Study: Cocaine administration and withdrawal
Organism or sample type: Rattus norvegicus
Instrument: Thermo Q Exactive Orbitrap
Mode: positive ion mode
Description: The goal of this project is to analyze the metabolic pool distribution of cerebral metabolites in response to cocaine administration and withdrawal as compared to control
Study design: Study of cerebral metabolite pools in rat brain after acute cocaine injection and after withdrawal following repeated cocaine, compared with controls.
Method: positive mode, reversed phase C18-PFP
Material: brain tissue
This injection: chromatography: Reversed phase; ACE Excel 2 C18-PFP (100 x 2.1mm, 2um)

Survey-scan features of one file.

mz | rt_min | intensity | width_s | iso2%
200.1 | 2.69 | 3.7e7 | 2 | 30
362.0 | 2.69 | 3.1e6 | 2 | -
398.7 | 2.69 | 1.2e6 | 2 | -
364.1 | 2.69 | 1.1e6 | 2 | 5
400.8 | 2.69 | 6.4e5 | 2 | 19
931.5 | 2.71 | 2.0e5 | 2 | 14
699.1 | 2.72 | 5.7e5 | 2 | 7
559.5 | 2.72 | 4.2e5 | 2 | -
656.0 | 2.73 | 3.5e5 | 2 | -
692.8 | 2.73 | 1.4e5 | 2 | -
656.6 | 2.73 | 3.0e6 | 3 | -
525.5 | 2.73 | 1.3e6 | 3 | -
874.9 | 2.73 | 8.6e5 | 3 | -
95.8 | 2.73 | 1.9e5 | 8 | -
502.9 | 2.74 | 4.1e5 | 2 | -
669.9 | 2.74 | 3.0e5 | 3 | -
618.5 | 2.75 | 1.9e5 | 3 | -
373.1 | 2.75 | 1.5e5 | 3 | -
660.5 | 2.75 | 1.3e5 | 3 | -
495.5 | 2.75 | 4.0e5 | 2 | -
245.1 | 2.75 | 2.0e5 | 2 | -
539.1 | 2.76 | 4.3e5 | 2 | -
495.8 | 2.76 | 3.7e5 | 4 | -
166.0 | 2.77 | 3.0e5 | 9 | -
739.9 | 2.79 | 6.1e5 | 3 | -
592.2 | 2.79 | 4.2e5 | 3 | -
536.1 | 2.79 | 1.9e5 | 3 | -
388.2 | 2.79 | 4.4e5 | 2 | 4
652.2 | 2.79 | 1.5e5 | 4 | -
492.2 | 2.80 | 4.3e5 | 3 | -
655.5 | 2.80 | 2.6e5 | 3 | -
647.9 | 2.81 | 1.8e5 | 3 | -
486.4 | 2.81 | 1.5e5 | 3 | -
970.1 | 2.81 | 1.4e5 | 5 | -
550.3 | 2.81 | 1.3e5 | 3 | -
648.2 | 2.81 | 2.1e5 | 3 | -
510.0 | 2.82 | 8.5e5 | 2 | -
679.5 | 2.82 | 4.0e5 | 3 | -
377.2 | 2.84 | 4.2e6 | 2 | 3
752.6 | 2.84 | 2.7e5 | 2 | -
532.6 | 2.84 | 1.3e5 | 4 | -
846.2 | 2.84 | 1.4e5 | 3 | -
236.0 | 2.86 | 2.6e5 | 2 | -
506.5 | 2.86 | 8.4e5 | 2 | -
674.6 | 2.86 | 2.9e5 | 3 | -
570.7 | 2.86 | 2.5e5 | 2 | -
675.6 | 2.86 | 2.3e5 | 4 | -
592.5 | 2.87 | 1.1e6 | 3 | -
789.6 | 2.87 | 4.6e5 | 3 | -
674.9 | 2.87 | 3.6e5 | 3 | -
667.0 | 2.87 | 2.0e5 | 4 | -
474.2 | 2.87 | 1.8e5 | 2 | -
634.9 | 2.88 | 4.8e5 | 4 | -
793.2 | 2.88 | 4.4e5 | 3 | 10
789.9 | 2.88 | 3.2e5 | 3 | -
529.2 | 2.88 | 1.4e5 | 2 | -
624.4 | 2.88 | 2.9e5 | 2 | -
373.1 | 2.88 | 1.5e5 | 4 | -
244.0 | 2.90 | 9.2e6 | 2 | -
246.0 | 2.90 | 8.4e6 | 2 | 1
488.7 | 2.90 | 1.8e5 | 2 | -
624.9 | 2.90 | 1.4e5 | 4 | -
818.6 | 2.90 | 1.7e6 | 3 | -
655.1 | 2.90 | 1.1e6 | 3 | -
545.9 | 2.90 | 2.8e5 | 3 | -
810.8 | 2.90 | 1.7e5 | 4 | -
440.8 | 2.91 | 1.4e5 | 2 | -
866.2 | 2.91 | 1.3e5 | 2 | -
196.0 | 2.92 | 3.0e5 | 3 | -
675.9 | 2.92 | 2.6e5 | 2 | -
197.1 | 2.92 | 2.5e5 | 2 | -
855.5 | 2.92 | 2.5e5 | 4 | -
811.1 | 2.92 | 1.8e5 | 5 | -
567.1 | 2.92 | 1.8e5 | 2 | -
817.8 | 2.92 | 1.7e5 | 3 | -
642.1 | 2.92 | 5.6e5 | 2 | -
513.8 | 2.92 | 2.7e5 | 2 | -
702.3 | 2.94 | 1.4e6 | 2 | 6
877.6 | 2.94 | 9.9e5 | 2 | -
432.3 | 2.94 | 5.2e5 | 2 | 4
585.5 | 2.94 | 3.1e5 | 2 | -
876.9 | 2.94 | 1.7e5 | 2 | -
734.7 | 2.94 | 1.6e5 | 3 | -
599.6 | 2.95 | 2.5e6 | 3 | -
799.0 | 2.95 | 1.1e6 | 2 | 5
479.9 | 2.95 | 4.3e5 | 2 | -
598.9 | 2.95 | 3.4e5 | 1 | -
612.5 | 2.95 | 1.6e5 | 2 | -
613.5 | 2.95 | 1.5e5 | 4 | -
638.6 | 2.96 | 5.6e5 | 2 | -
511.1 | 2.96 | 1.9e5 | 4 | -
682.9 | 2.98 | 7.9e5 | 3 | -
909.9 | 2.98 | 2.8e5 | 3 | -
708.6 | 2.98 | 3.8e5 | 1 | -
546.5 | 2.98 | 2.8e5 | 2 | -
531.9 | 2.98 | 2.4e5 | 2 | -
95.9 | 2.98 | 2.1e5 | 14 | -
794.0 | 2.99 | 6.6e5 | 3 | -
477.0 | 2.99 | 3.8e5 | 3 | -
709.0 | 2.99 | 3.6e5 | 2 | 14
